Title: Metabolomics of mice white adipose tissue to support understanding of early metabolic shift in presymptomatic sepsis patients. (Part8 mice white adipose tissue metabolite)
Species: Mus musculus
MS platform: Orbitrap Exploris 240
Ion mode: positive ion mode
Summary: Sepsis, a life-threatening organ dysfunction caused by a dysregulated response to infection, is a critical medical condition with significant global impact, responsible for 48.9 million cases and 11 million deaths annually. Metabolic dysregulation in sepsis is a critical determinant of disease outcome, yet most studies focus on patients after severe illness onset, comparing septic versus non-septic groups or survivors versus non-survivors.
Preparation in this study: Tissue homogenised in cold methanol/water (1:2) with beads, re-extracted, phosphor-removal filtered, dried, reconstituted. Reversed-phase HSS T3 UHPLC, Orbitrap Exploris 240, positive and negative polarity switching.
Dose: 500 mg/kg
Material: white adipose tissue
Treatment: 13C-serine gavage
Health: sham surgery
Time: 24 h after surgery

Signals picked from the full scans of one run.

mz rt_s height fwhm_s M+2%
72.044 401 8.7e4 71 -
199.169 401 6.3e4 18 -
165.091 402 2.2e5 6 -
358.244 402 1.3e5 7 -
412.210 403 2.3e5 3 -
148.039 403 1.2e5 7 -
73.065 403 3.9e5 4 -
887.485 403 3.0e5 5 -
887.234 403 1.7e5 3 -
149.117 403 1.6e5 3 -
710.188 403 1.0e5 3 -
121.101 403 7.8e4 11 -
694.839 403 6.1e4 3 -
135.102 403 5.7e4 9 -
393.755 404 3.9e5 4 -
578.338 404 3.0e5 3 -
129.091 404 1.2e5 4 -
102.128 404 8.1e4 11 -
331.079 404 7.7e4 4 -
103.075 404 7.4e4 9 -
248.113 404 6.9e4 5 -
262.839 404 6.1e4 3 -
206.154 405 5.4e5 3 -
306.191 405 4.0e5 3 -
107.085 405 2.6e5 5 -
194.025 405 1.4e5 3 -
151.112 405 1.2e5 9 -
271.115 405 9.9e4 4 -
199.058 405 8.5e4 9 -
96.044 405 6.2e4 10 -
148.977 405 5.8e4 7 -
123.117 405 4.1e5 3 -
310.150 405 3.4e5 5 -
143.107 405 2.9e5 22 -
209.115 405 2.7e5 3 -
169.122 405 1.4e5 6 -
175.090 405 8.2e4 55 -
730.809 405 7.0e4 5 -
131.070 405 6.6e4 9 -
175.036 405 6.3e4 9 -
157.086 405 5.4e4 9 -
253.141 405 5.4e4 3 -
444.807 405 5.2e4 9 -
228.232 405 5.2e4 9 -
90.055 405 5.1e4 6 -
460.275 406 2.5e5 3 -
117.055 406 1.3e5 7 -
708.043 406 9.1e4 3 -
324.166 406 6.2e4 4 -
134.959 406 5.4e4 7 -
233.102 407 4.7e5 5 -
293.123 407 2.6e5 5 -
606.314 407 1.8e5 3 -
733.377 407 1.8e5 3 -
109.065 407 8.0e4 11 -
244.154 407 7.3e4 5 -
104.071 407 5.8e4 8 -
70.065 407 5.3e4 9 -
346.324 407 4.2e5 3 -
117.091 407 2.5e5 10 -
311.686 407 1.6e5 3 -
622.365 407 1.4e5 3 -
402.270 407 1.2e5 6 -
114.066 407 6.7e4 11 -
149.096 407 5.3e4 8 -
163.112 407 5.0e4 4 -
193.143 408 5.6e5 5 -
698.863 408 4.8e5 3 -
698.613 408 4.0e5 3 -
931.482 408 3.8e5 3 -
215.125 408 3.2e5 5 -
88.022 408 2.2e5 4 -
931.816 408 2.2e5 3 -
297.217 408 1.1e5 3 -
284.207 408 6.7e4 4 -
188.093 409 2.3e5 3 -
311.207 409 1.8e5 4 -
328.233 409 1.7e5 4 -
283.152 409 5.2e4 3 -
504.302 409 1.9e5 3 -
350.217 409 1.7e5 3 -
127.075 409 1.4e5 30 -
143.070 409 9.7e4 5 -
199.097 409 9.2e4 7 -
211.094 409 7.1e4 9 -
211.144 409 5.7e4 5 -
233.175 409 5.4e4 9 -
103.050 409 5.3e4 9 -
243.123 409 4.9e4 3 -
246.862 409 4.8e4 9 -
304.696 410 2.2e5 3 -
333.699 410 1.7e5 3 -
296.183 410 1.7e5 3 -
184.133 410 6.5e4 11 -
281.912 410 5.0e4 9 -
153.091 411 3.3e5 5 -
152.107 411 2.5e5 4 -
202.144 411 2.4e5 5 -
125.096 411 2.3e5 20 -
214.144 411 2.0e5 3 -
142.123 411 1.8e5 4 -
135.080 411 1.6e5 3 -
203.128 411 1.3e5 3 -
97.101 411 9.3e4 3 -
182.118 411 7.3e4 3 -
213.112 411 7.0e4 9 -
159.102 411 6.9e4 4 -
193.122 411 5.9e4 3 -
232.154 411 2.8e5 3 -
211.133 411 2.2e5 9 -
154.123 411 1.2e5 4 -
446.296 411 8.8e4 5 -
210.089 412 9.9e4 3 -
90.091 412 7.9e4 11 -
87.044 412 7.7e4 11 -
190.077 412 6.2e4 11 -
109.101 413 4.8e5 8 -
326.709 413 4.7e5 3 -
187.133 413 1.9e5 3 -
116.986 413 1.3e5 81 -
255.120 413 9.8e4 3 -
67.054 413 7.3e4 4 -
205.988 413 7.2e4 11 -
242.115 413 7.2e4 3 -
298.877 413 6.7e4 11 -
255.232 413 6.7e4 11 -
372.259 413 1.7e5 3 -
149.023 413 1.5e5 5 -
140.107 414 5.0e5 3 -
95.085 414 4.9e5 5 -
241.068 414 4.8e5 3 -
113.096 414 1.3e5 3 -
348.722 415 4.4e5 3 -
357.236 415 4.0e5 3 -
792.805 415 2.6e5 3 -
84.960 415 2.4e5 105 -
304.175 415 1.6e5 178 -
234.134 415 5.6e5 3 -
696.439 415 5.1e5 3 -
128.107 415 2.4e5 5 -
237.170 415 1.5e5 8 -
712.897 415 1.4e5 5 -
72.081 415 1.3e5 50 -
120.102 415 9.0e4 103 -
690.060 416 2.5e5 3 -
83.060 416 1.0e5 33 -
87.044 417 2.4e5 3 -
109.065 417 1.1e5 20 -
379.249 417 5.8e5 3 -
662.856 417 4.5e5 3 -
227.175 417 4.3e5 3 -
294.179 417 3.3e5 3 -
272.197 417 2.9e5 3 -
740.465 417 2.7e5 3 -
139.075 417 1.1e5 52 -
453.344 418 4.3e5 3 -
115.075 418 3.8e5 4 -
182.190 418 3.0e5 3 -
231.135 418 1.3e5 4 -
89.071 418 8.2e4 11 -
933.346 419 3.2e5 3 -
933.524 419 2.0e5 3 -
713.164 419 1.7e5 3 -
767.392 419 1.3e5 3 -
144.065 419 9.6e4 17 -
283.175 419 9.0e4 18 -
131.961 419 8.0e4 17 -
115.037 419 7.7e4 9 -
392.749 419 2.4e5 3 -
578.374 419 1.4e5 9 -
281.196 419 1.4e5 7 -
225.110 419 1.1e5 19 -
187.133 419 8.5e4 7 -
763.173 420 5.3e5 3 -
826.935 420 5.2e5 3 -
826.769 420 4.7e5 3 -
763.325 420 4.6e5 3 -
763.402 420 4.6e5 3 -
763.480 420 4.5e5 3 -
763.248 420 3.5e5 3 -
902.020 420 3.4e5 3 -
827.185 420 3.4e5 3 -
763.555 420 3.2e5 3 -
826.687 420 2.9e5 3 -
901.928 420 2.8e5 3 -
902.110 420 2.4e5 3 -
902.200 420 2.3e5 2 -
826.603 420 2.0e5 3 -
709.018 420 1.9e5 3 -
902.291 420 1.5e5 3 -
114.066 420 7.2e4 9 -
277.128 421 3.5e5 3 -
299.110 421 3.3e5 3 -
195.099 421 3.0e5 3 -
252.207 421 3.0e5 3 -
763.632 421 2.4e5 3 -
827.268 421 2.1e5 4 -
426.213 421 2.0e5 3 -
175.096 421 1.2e5 3 -
140.107 421 1.1e5 7 -
